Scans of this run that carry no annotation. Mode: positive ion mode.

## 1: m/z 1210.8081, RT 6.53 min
# mz  INTENSITY
161.096  2
163.112  2
188.083  2
203.107  16
204.110  2
217.159  2
219.175  4
259.169  100
260.173  17
415.176  2

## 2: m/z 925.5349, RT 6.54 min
# mz  INTENSITY
497.180  17
498.194  8
524.179  7
556.196  99
557.198  60
558.198  18
569.216  11
573.208  6
587.222  5
597.215  10
598.210  6
629.226  100
630.228  60
631.228  20
645.248  8
646.235  17
647.240  19
648.252  8

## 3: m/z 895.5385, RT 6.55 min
# mz  INTENSITY
81.071  9
89.061  3
95.087  8
102.069  3
109.103  7
117.092  8
121.102  3
515.233  5
541.221  100
542.225  36
543.234  7
547.252  3
599.517  10
617.255  9
618.260  3
619.256  3
863.581  3
864.582  3

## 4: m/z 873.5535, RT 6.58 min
# mz  INTENSITY
435.218  3
461.197  8
462.204  7
463.210  6
475.213  2
494.230  2
507.246  3
521.214  3
534.236  2
535.234  100
536.238  36
537.241  4
567.262  3
594.248  18
595.255  81
596.259  33
597.263  4
873.552  30

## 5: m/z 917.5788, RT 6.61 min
# mz  INTENSITY
465.229  26
503.245  100
504.247  35
521.255  35
547.234  29
551.267  22
552.274  43
565.245  78
566.248  28
579.261  80
580.266  42
607.255  61
608.258  23
639.283  86
640.287  39
885.554  46
886.556  37
917.581  39

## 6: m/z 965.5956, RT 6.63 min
# mz  INTENSITY
281.132  21
536.241  52
537.246  35
563.243  22
567.270  21
581.251  25
595.259  58
596.266  29
627.289  23
637.279  26
655.278  92
656.277  36
686.295  64
687.301  66
688.309  25
933.575  59
934.581  51
965.603  100

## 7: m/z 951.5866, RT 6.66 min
# mz  INTENSITY
495.242  34
538.220  24
539.237  17
581.239  28
597.233  63
598.238  25
599.254  17
605.248  19
623.256  16
641.237  34
642.267  17
643.216  26
672.275  26
673.286  32
859.543  22
860.557  16
883.465  22
951.592  100

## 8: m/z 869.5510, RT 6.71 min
# mz  INTENSITY
81.071  11
295.083  4
313.096  10
459.228  8
460.228  5
461.238  5
521.319  9
531.246  15
532.252  4
533.254  64
534.258  15
591.260  77
592.267  55
593.276  100
594.277  33
801.546  24
802.569  13
869.557  42

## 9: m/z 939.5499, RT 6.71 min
# mz  INTENSITY
497.182  22
498.184  11
524.167  10
525.168  6
529.207  5
556.196  86
557.198  45
558.197  15
569.204  10
570.207  6
597.200  13
598.202  7
629.225  100
630.228  57
631.226  17
661.251  46
662.254  28
663.252  8

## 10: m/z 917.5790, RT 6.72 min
# mz  INTENSITY
503.245  96
504.249  35
521.258  31
547.236  42
551.266  98
552.273  85
565.246  87
566.249  33
579.262  85
580.266  50
606.250  35
607.255  72
639.284  100
640.288  52
641.284  47
885.554  51
886.558  37
917.577  46

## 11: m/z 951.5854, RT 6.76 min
# mz  INTENSITY
480.218  16
495.247  15
538.220  35
539.226  25
580.231  17
581.238  24
597.235  100
598.238  46
599.258  13
613.275  14
623.254  15
641.262  26
672.278  25
673.287  29
859.557  14
919.565  17
920.578  15
951.591  84

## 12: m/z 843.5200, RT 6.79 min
# mz  INTENSITY
81.071  5
87.045  4
95.086  3
97.029  3
102.069  10
105.071  3
109.102  4
117.092  5
135.118  3
262.256  5
305.154  3
497.318  14
519.294  23
520.305  4
565.253  3
775.533  100
776.537  58
777.553  14

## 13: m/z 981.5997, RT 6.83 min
# mz  INTENSITY
91.057  64
167.058  47
239.095  61
281.133  32
299.061  100
300.061  49
355.070  41
359.029  50
583.265  36
584.271  36
611.249  71
612.266  32
671.272  39
702.290  66
703.297  57
963.606  33
964.600  34
981.591  71

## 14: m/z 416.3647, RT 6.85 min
# mz  INTENSITY
95.086  1
107.050  1
122.073  3
123.081  2
135.081  2
138.068  1
150.068  24
151.076  100
152.081  12
153.087  1
163.076  1
164.084  4
177.091  4
191.107  25
192.110  4
205.123  2
416.365  68

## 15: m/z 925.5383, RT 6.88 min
# mz  INTENSITY
91.058  12
355.077  14
359.034  12
497.190  14
498.194  11
521.255  26
556.196  90
557.199  46
558.206  13
569.220  11
570.227  15
571.239  14
629.225  100
630.227  60
631.238  18
647.253  18
799.562  12
800.573  12

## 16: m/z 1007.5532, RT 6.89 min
# mz  INTENSITY
497.190  11
498.190  6
556.195  90
557.200  47
558.206  18
569.210  9
597.215  6
607.226  15
608.228  12
629.225  100
630.228  56
631.229  18
661.252  49
662.253  30
683.373  12
684.256  6
939.600  41
940.608  30

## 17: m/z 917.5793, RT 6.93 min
# mz  INTENSITY
547.234  22
551.267  51
552.272  32
563.269  28
575.228  16
577.208  44
578.211  17
579.265  15
589.245  81
590.249  36
591.226  24
592.231  23
606.248  16
607.255  100
608.259  44
639.276  20
885.553  39
886.555  31

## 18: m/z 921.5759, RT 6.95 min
# mz  INTENSITY
117.092  28
497.257  53
523.234  58
524.247  27
537.238  32
569.237  34
581.238  41
582.247  70
583.256  100
584.259  43
598.289  28
599.284  52
610.247  43
611.252  75
642.271  45
643.277  73
644.287  30
645.259  31

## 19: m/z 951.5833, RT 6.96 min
# mz  INTENSITY
406.187  12
458.172  18
538.220  27
539.227  24
553.245  16
571.253  11
580.232  14
581.237  15
597.235  100
598.239  53
599.245  16
613.267  23
641.261  21
672.278  26
673.285  24
919.555  18
920.560  15
951.585  50

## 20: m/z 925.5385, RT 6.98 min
# mz  INTENSITY
477.263  21
497.191  14
515.253  14
521.255  37
522.268  16
556.196  79
557.197  49
558.211  10
569.216  11
571.240  16
597.216  13
629.225  100
630.227  62
631.227  19
647.252  11
648.246  9
799.554  26
800.556  18

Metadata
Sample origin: Zea mays
Instrument: Q-Exactive
Study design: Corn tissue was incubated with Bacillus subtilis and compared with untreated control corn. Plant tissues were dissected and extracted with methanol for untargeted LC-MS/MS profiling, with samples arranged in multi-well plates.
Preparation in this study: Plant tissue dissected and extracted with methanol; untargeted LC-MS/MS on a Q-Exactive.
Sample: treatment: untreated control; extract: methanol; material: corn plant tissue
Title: Corn-Bacillus Interaction V
Accession: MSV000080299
